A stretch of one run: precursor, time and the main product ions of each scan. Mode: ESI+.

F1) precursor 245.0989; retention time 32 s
84.081  36;
86.097  74;
104.055  148;
110.073  56;
111.056  20;
116.072  191;
125.072  171;
132.099  23;
141.108  26;
153.107  44;
166.088  30;
181.100  999;
182.103  131;
199.109  28;
201.125  43;
212.096  41;
227.092  20;
245.100  62

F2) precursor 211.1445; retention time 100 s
86.094  111;
105.060  34;
114.092  57;
115.057  34;
116.065  48;
123.055  33;
127.053  33;
129.107  37;
138.133  64;
139.132  37;
153.131  39;
154.062  123;
154.075  129;
155.156  109;
167.070  81;
168.080  181;
183.151  147;
211.146  999

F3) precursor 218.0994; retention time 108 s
95.025  278;
97.064  301;
104.029  246;
110.978  496;
113.037  701;
122.042  317;
124.996  333;
128.990  365;
152.040  214;
152.059  301;
153.023  448;
161.014  262;
161.046  293;
161.066  999;
170.069  837;
171.033  329;
189.045  785;
207.054  710

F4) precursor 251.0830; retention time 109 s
84.081  171;
86.098  171;
110.073  136;
121.077  112;
129.104  171;
130.098  115;
140.991  105;
141.051  122;
147.078  115;
156.079  133;
192.108  147;
195.111  108;
197.134  108;
203.118  112;
204.116  147;
214.101  119;
216.104  112;
251.084  999

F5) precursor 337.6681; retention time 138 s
84.041  93;
86.093  21;
101.067  18;
115.082  28;
130.045  157;
136.071  105;
143.113  729;
144.117  54;
147.071  212;
171.106  175;
227.095  135;
233.121  181;
234.123  22;
244.121  999;
245.124  104;
261.115  165;
262.118  18;
268.159  46

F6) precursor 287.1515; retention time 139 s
86.093  23;
110.065  29;
112.082  127;
113.068  38;
116.066  999;
117.069  55;
120.076  145;
127.081  126;
142.093  399;
155.077  58;
156.089  55;
157.103  48;
169.103  168;
186.129  224;
197.097  72;
214.123  673;
215.124  49;
217.126  35

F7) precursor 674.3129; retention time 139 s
130.042  51;
136.068  44;
143.110  51;
147.068  177;
171.103  33;
227.090  48;
233.115  138;
234.118  20;
244.116  999;
245.118  109;
261.109  77;
268.151  46;
407.170  26;
431.205  43;
504.217  682;
505.220  173;
506.222  24;
674.312  183

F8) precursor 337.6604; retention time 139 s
84.039  91;
86.091  28;
102.049  18;
115.080  25;
120.073  39;
129.094  22;
130.043  184;
136.068  113;
143.110  632;
144.112  53;
147.068  210;
171.103  154;
227.091  83;
233.115  169;
244.116  999;
245.118  90;
261.109  139;
268.151  54

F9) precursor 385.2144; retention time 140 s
86.089  61;
127.076  98;
143.106  14;
155.069  108;
169.120  36;
171.100  35;
215.123  999;
216.125  100;
226.138  12;
254.131  15;
268.145  46;
272.139  403;
273.142  47;
286.154  13;
339.212  32;
367.205  14;
385.214  119

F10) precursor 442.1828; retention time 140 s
84.038  597;
84.074  163;
86.090  502;
101.062  166;
102.046  380;
110.062  767;
116.061  742;
129.092  320;
140.059  229;
181.046  164;
185.079  164;
203.087  999;
217.065  311;
231.079  299;
235.100  169;
245.058  439;
253.110  208;
425.709  146

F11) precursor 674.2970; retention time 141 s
84.075  29;
130.039  45;
136.065  77;
143.107  52;
147.064  193;
171.100  38;
226.099  28;
227.087  64;
233.110  174;
244.110  999;
245.098  119;
261.103  108;
268.147  40;
431.197  54;
504.206  597;
505.205  190;
506.216  31;
674.294  230

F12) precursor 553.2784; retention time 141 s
86.087  41;
98.049  20;
120.069  24;
130.037  73;
136.062  27;
147.061  173;
169.116  42;
183.130  118;
197.109  19;
211.123  136;
227.080  42;
244.105  999;
245.097  112;
310.181  68;
343.163  66;
407.223  19;
440.206  39;
553.279  710

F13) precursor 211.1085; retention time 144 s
86.081  147;
87.084  6;
98.043  66;
114.072  31;
126.059  5;
127.064  13;
138.104  70;
139.104  6;
153.040  20;
154.048  153;
155.053  18;
155.128  43;
165.111  5;
166.093  5;
183.118  129;
184.121  14;
194.086  13;
211.109  999

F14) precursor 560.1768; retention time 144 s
120.060  167;
121.064  16;
141.078  235;
142.081  17;
169.069  249;
170.071  21;
217.096  59;
245.072  999;
246.075  108;
298.104  19;
316.112  174;
317.115  40;
392.115  210;
393.119  39;
413.148  29;
489.152  57;
490.152  16;
560.177  716

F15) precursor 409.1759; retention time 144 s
83.046  120;
86.081  121;
98.079  43;
112.093  88;
120.060  59;
139.099  451;
153.076  318;
167.089  283;
169.105  172;
181.067  80;
195.080  651;
197.095  327;
199.146  96;
215.103  999;
216.107  77;
298.126  470;
299.128  59;
365.191  55

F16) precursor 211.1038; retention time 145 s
86.079  180;
98.041  74;
114.070  26;
115.071  5;
127.062  10;
137.043  9;
138.100  63;
139.104  6;
153.037  14;
154.044  116;
155.052  14;
155.125  39;
183.115  99;
184.116  15;
194.081  6;
211.103  999

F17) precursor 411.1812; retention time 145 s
86.079  49;
98.077  55;
112.090  82;
139.096  60;
141.111  59;
153.073  362;
167.087  45;
169.101  208;
181.062  87;
195.074  53;
197.090  322;
215.098  999;
216.100  87;
294.124  48;
298.119  554;
299.123  69;
365.184  50;
411.181  270

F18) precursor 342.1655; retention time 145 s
86.078  92;
126.028  10;
132.073  11;
183.110  79;
211.099  105;
212.101  12;
229.106  999;
230.108  113;
342.165  219

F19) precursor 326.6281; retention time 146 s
84.024  66;
86.076  365;
115.059  30;
130.019  150;
147.042  230;
169.093  239;
170.096  24;
185.121  408;
186.124  37;
191.102  48;
197.082  167;
211.095  33;
213.110  199;
227.049  162;
244.071  999;
245.075  100;
310.139  144;
311.139  26

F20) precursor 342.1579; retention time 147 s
86.076  97;
126.026  11;
132.071  13;
183.106  105;
211.094  107;
212.096  13;
229.101  999;
230.104  90;
342.158  198

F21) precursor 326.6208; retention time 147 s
84.022  62;
86.074  366;
101.045  24;
115.056  30;
130.016  130;
147.039  222;
169.090  223;
170.094  24;
185.117  429;
186.121  25;
191.096  45;
197.077  163;
211.088  26;
213.105  187;
227.044  164;
244.066  999;
245.069  102;
310.132  134

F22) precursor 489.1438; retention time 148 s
86.074  165;
98.034  51;
116.040  248;
136.040  621;
137.043  55;
183.102  317;
211.090  629;
212.092  69;
233.069  297;
261.056  307;
263.071  374;
279.062  398;
280.066  66;
374.111  498;
375.113  105;
376.090  364;
377.091  81;
489.144  999

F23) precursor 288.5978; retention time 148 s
83.036  24;
86.072  280;
95.034  22;
110.040  999;
111.042  52;
116.038  899;
117.041  42;
138.027  36;
161.064  50;
178.084  195;
179.087  19;
183.098  35;
206.071  34;
211.085  27;
223.092  460;
224.094  48;
251.080  619;
252.083  78

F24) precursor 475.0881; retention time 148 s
86.073  18;
104.023  24;
126.019  14;
153.022  14;
159.014  27;
171.028  84;
183.097  21;
219.019  134;
220.022  10;
229.090  999;
230.093  105;
231.095  11;
247.005  37;
344.032  13

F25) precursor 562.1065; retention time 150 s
104.018  128;
120.040  25;
130.043  98;
141.020  36;
157.044  33;
175.050  55;
183.090  27;
185.031  98;
203.035  64;
229.080  999;
230.083  132;
244.049  29;
316.028  97;
317.030  20;
334.033  31;
360.077  160;
361.078  37;
562.107  45

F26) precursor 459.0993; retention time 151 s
86.066  31;
98.026  64;
120.038  27;
126.011  62;
169.074  364;
170.077  35;
197.060  659;
198.062  56;
217.057  22;
229.074  79;
263.047  451;
264.050  87;
294.078  30;
360.066  999;
361.069  188;
362.071  24;
430.107  31;
459.100  304

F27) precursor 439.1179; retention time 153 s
86.062  185;
98.021  73;
116.024  22;
126.004  57;
155.094  14;
167.052  15;
183.076  327;
184.078  31;
211.061  652;
212.064  58;
229.064  554;
230.067  57;
308.071  13;
324.098  14;
326.079  999;
327.081  121;
328.086  18;
439.118  316

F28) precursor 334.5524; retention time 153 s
86.062  458;
116.027  110;
120.033  91;
125.022  86;
141.047  86;
143.060  68;
156.040  161;
167.015  188;
184.034  163;
194.999  107;
201.044  999;
202.046  98;
212.020  543;
229.028  80;
229.064  616;
230.066  78;
237.041  69;
309.025  69

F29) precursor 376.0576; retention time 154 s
86.058  42;
98.018  11;
103.008  12;
120.028  310;
121.030  19;
132.042  17;
183.068  21;
211.053  15;
217.038  189;
218.040  24;
229.054  999;
230.057  102;
244.022  13;
245.021  176;
246.026  19;
263.023  26;
376.058  282

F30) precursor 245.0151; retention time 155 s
98.015  111;
103.008  14;
105.019  10;
120.025  610;
121.027  39;
125.014  14;
126.020  14;
130.988  16;
137.008  14;
148.008  19;
152.995  50;
154.002  451;
155.004  34;
157.959  8;
172.034  64;
200.014  8;
217.034  98;
245.015  999

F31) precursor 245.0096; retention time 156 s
91.005  10;
97.030  12;
98.012  125;
103.004  32;
120.022  553;
121.026  26;
125.009  15;
126.017  17;
130.984  11;
152.992  38;
153.999  374;
155.002  25;
164.007  10;
172.028  45;
200.004  11;
217.026  98;
227.982  10;
245.009  999

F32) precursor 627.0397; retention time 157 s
120.021  98;
127.024  175;
155.005  329;
183.058  54;
217.026  222;
218.029  31;
229.041  619;
230.044  68;
245.007  92;
286.035  221;
287.036  34;
383.039  999;
384.042  206;
385.043  27;
399.005  64;
527.540  39;
530.036  61;
627.039  912

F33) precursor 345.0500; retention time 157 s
86.053  239;
92.999  38;
95.013  36;
110.016  999;
111.019  76;
116.013  328;
137.997  54;
165.980  84;
178.046  320;
183.058  54;
217.042  48;
223.045  547;
224.045  68;
229.041  533;
230.044  61;
234.008  69;
251.026  745;
252.028  79

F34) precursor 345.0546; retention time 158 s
83.020  57;
86.055  240;
110.018  999;
111.021  43;
116.014  356;
138.000  63;
165.979  115;
178.048  319;
183.062  64;
206.030  52;
211.043  57;
217.045  66;
223.048  555;
224.050  50;
229.045  519;
230.048  74;
251.029  804;
252.032  93

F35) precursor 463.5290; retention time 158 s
84.004  110;
86.055  72;
101.022  76;
120.022  140;
125.994  67;
147.989  41;
169.053  151;
195.019  65;
197.034  174;
208.992  50;
217.029  155;
226.994  73;
244.995  999;
245.998  122;
342.017  80;
358.041  40;
441.037  65;
455.045  102

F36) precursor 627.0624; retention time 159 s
120.025  86;
127.028  124;
155.010  289;
156.014  31;
183.064  42;
217.034  156;
218.035  27;
229.050  463;
230.052  63;
245.016  86;
286.045  174;
287.048  25;
360.028  29;
383.053  999;
384.056  207;
399.018  61;
530.054  77;
627.062  889

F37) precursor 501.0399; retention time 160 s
86.059  53;
120.028  81;
127.031  37;
133.002  55;
136.016  118;
155.014  105;
183.069  50;
212.994  116;
215.044  34;
217.039  52;
229.053  49;
230.013  999;
231.015  112;
233.027  57;
245.023  48;
261.010  55;
337.076  105;
365.060  88

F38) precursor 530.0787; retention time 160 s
86.061  18;
120.031  50;
127.034  155;
155.017  186;
156.020  15;
217.045  13;
229.061  999;
230.063  132;
245.028  16;
274.042  37;
284.022  28;
302.026  109;
303.028  17;
376.068  79;
377.071  18;
399.038  39;
442.083  14;
530.078  138

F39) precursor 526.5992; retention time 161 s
86.061  69;
120.031  63;
127.034  227;
155.017  215;
171.041  20;
183.075  22;
217.044  20;
229.060  999;
230.063  77;
274.042  35;
284.021  27;
302.026  95;
376.066  75;
399.037  31;
442.083  41;
461.079  19;
470.083  24;
526.598  28

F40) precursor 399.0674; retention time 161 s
84.010  317;
86.061  398;
98.019  53;
101.029  333;
116.022  999;
120.031  272;
126.003  99;
169.064  189;
195.033  121;
197.046  262;
209.007  56;
217.044  231;
226.024  82;
227.010  351;
245.027  129;
294.059  125;
342.041  138;
358.068  58

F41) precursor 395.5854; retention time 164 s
86.068  559;
116.033  141;
119.010  156;
120.043  481;
127.046  189;
136.033  999;
145.029  164;
155.031  145;
203.015  148;
217.065  607;
229.082  958;
233.056  273;
239.053  128;
245.050  380;
261.041  366;
302.054  202;
318.048  167;
383.105  165

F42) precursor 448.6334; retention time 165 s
84.019  249;
86.071  248;
98.030  74;
101.042  183;
116.036  999;
117.040  84;
120.046  416;
126.018  105;
171.099  595;
172.103  83;
195.055  105;
199.087  165;
217.069  271;
226.053  85;
227.035  202;
245.057  190;
342.081  216;
427.147  86

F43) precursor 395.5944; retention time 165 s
86.072  421;
116.036  385;
120.045  504;
132.042  125;
136.036  999;
155.035  162;
217.066  365;
229.029  129;
229.086  806;
233.060  217;
239.061  184;
245.058  454;
261.048  292;
267.096  123;
302.060  174;
318.052  294;
348.067  148;
393.087  124

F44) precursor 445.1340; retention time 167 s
86.075  103;
116.042  119;
120.051  118;
127.055  104;
136.042  999;
137.045  78;
155.043  141;
217.080  227;
229.098  643;
230.100  64;
235.086  572;
245.068  192;
263.075  164;
286.104  129;
383.134  619;
384.138  105;
399.104  291;
400.107  70

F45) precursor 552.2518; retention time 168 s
86.077  245;
120.053  54;
180.061  45;
183.108  247;
184.112  50;
211.097  349;
215.091  137;
229.103  999;
230.062  69;
230.106  97;
245.061  47;
293.120  50;
324.156  248;
325.159  47;
326.135  102;
342.160  111;
439.194  71;
552.252  838

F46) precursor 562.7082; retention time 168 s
118.062  448;
120.056  341;
171.115  671;
195.074  146;
199.068  351;
199.105  413;
217.090  260;
227.058  441;
229.072  135;
245.074  238;
292.107  181;
326.105  135;
342.112  256;
344.112  999;
345.114  136;
391.138  126;
405.132  144;
455.175  205

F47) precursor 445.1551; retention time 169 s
86.079  270;
116.047  397;
120.055  180;
127.059  175;
136.048  999;
137.052  117;
155.051  163;
217.089  320;
229.108  795;
235.096  735;
236.100  193;
245.079  319;
263.085  255;
286.119  224;
383.152  796;
384.152  200;
399.124  438;
400.128  126

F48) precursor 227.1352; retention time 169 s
86.081  512;
87.081  18;
95.052  12;
98.080  24;
114.072  147;
143.093  19;
154.131  123;
155.134  27;
167.047  20;
171.083  16;
181.050  15;
181.136  14;
182.119  164;
183.124  34;
199.144  118;
200.149  43;
209.054  12;
227.135  999

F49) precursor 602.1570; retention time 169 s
86.081  139;
116.050  616;
120.059  265;
167.052  433;
217.095  995;
218.097  136;
229.114  156;
245.085  642;
263.092  250;
340.072  681;
341.075  118;
360.127  999;
361.134  247;
459.125  441;
460.125  128;
487.118  349;
488.116  92;
602.155  103

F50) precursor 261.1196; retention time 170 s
86.082  231;
87.086  27;
91.041  17;
105.054  28;
114.073  52;
120.062  801;
121.065  35;
132.062  18;
136.056  18;
148.054  32;
170.079  30;
188.115  155;
189.117  37;
216.106  94;
217.109  41;
233.129  220;
234.134  35;
261.120  999

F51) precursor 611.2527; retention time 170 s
86.083  145;
120.062  146;
169.108  183;
174.039  367;
195.084  116;
197.098  217;
199.113  164;
217.100  120;
229.119  131;
245.076  999;
246.080  135;
259.116  110;
287.106  246;
296.151  159;
342.129  116;
344.129  194;
464.214  101;
583.232  183

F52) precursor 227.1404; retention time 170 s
86.084  371;
112.091  61;
114.022  41;
114.074  41;
133.012  35;
145.092  57;
154.132  70;
171.036  63;
180.072  52;
182.089  57;
182.126  184;
183.056  46;
183.125  106;
183.165  52;
199.153  172;
200.149  50;
224.074  43;
227.139  999

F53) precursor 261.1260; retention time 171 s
86.085  306;
91.046  29;
103.041  22;
113.018  24;
114.026  17;
114.076  63;
120.065  868;
121.069  44;
136.062  25;
148.055  37;
170.079  42;
188.120  224;
189.123  36;
216.112  111;
217.111  23;
233.135  268;
234.137  50;
261.126  999

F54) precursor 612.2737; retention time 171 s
86.085  218;
120.064  277;
169.111  188;
171.128  297;
174.044  999;
197.103  164;
199.119  617;
217.105  202;
227.073  274;
245.083  678;
259.121  299;
287.113  686;
288.117  158;
298.174  163;
342.135  186;
344.138  593;
455.207  151;
583.248  266

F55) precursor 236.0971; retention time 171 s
100.071  16;
103.040  43;
113.945  16;
120.065  999;
121.068  128;
131.031  44;
148.052  26;
148.093  22;
149.030  23;
162.024  30;
165.112  20;
166.064  663;
167.070  124;
190.008  16;
190.095  83;
197.101  28;
218.072  22;
219.051  24

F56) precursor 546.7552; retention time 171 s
84.033  180;
86.085  517;
101.058  251;
116.055  999;
120.065  207;
136.058  166;
169.112  373;
173.105  130;
197.103  381;
217.106  178;
226.088  188;
227.073  207;
229.124  421;
245.096  145;
295.150  167;
296.157  265;
342.135  138;
395.216  161

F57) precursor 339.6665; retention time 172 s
86.087  227;
116.058  803;
120.040  37;
143.057  35;
157.069  29;
168.060  63;
183.069  64;
185.088  248;
195.070  122;
196.072  37;
197.086  71;
212.096  999;
213.099  140;
223.062  62;
240.084  35;
280.156  43;
325.167  183;
326.168  66

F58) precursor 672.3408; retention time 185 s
116.071  309;
146.037  157;
183.150  483;
211.147  575;
212.147  122;
229.156  294;
234.050  527;
237.091  97;
244.129  98;
252.060  183;
301.135  93;
319.141  394;
326.210  999;
327.212  158;
347.139  311;
444.188  367;
445.196  119;
557.275  282

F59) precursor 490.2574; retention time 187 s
86.095  213;
116.074  219;
120.082  542;
121.085  147;
188.143  157;
194.118  294;
215.137  179;
223.102  116;
223.147  166;
229.156  999;
230.160  175;
244.132  144;
250.797  116;
282.121  141;
348.189  116;
359.163  354;
481.187  138;
490.256  172

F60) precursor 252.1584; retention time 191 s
91.057  89;
98.060  102;
109.104  70;
136.072  76;
144.070  51;
155.140  95;
192.105  60;
194.097  64;
199.040  64;
211.140  45;
223.091  67;
224.148  57;
252.160  999

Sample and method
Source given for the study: Homo sapiens
Acquired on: maXis
Medium: tryptic soy broth
Strain: Bifidobacterium breve EX336960VC19
Method: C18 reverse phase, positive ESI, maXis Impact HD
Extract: SPE, 100% methanol elution
Material: culture supernatant
Setting: anaerobic
Title: HMP cultures full set
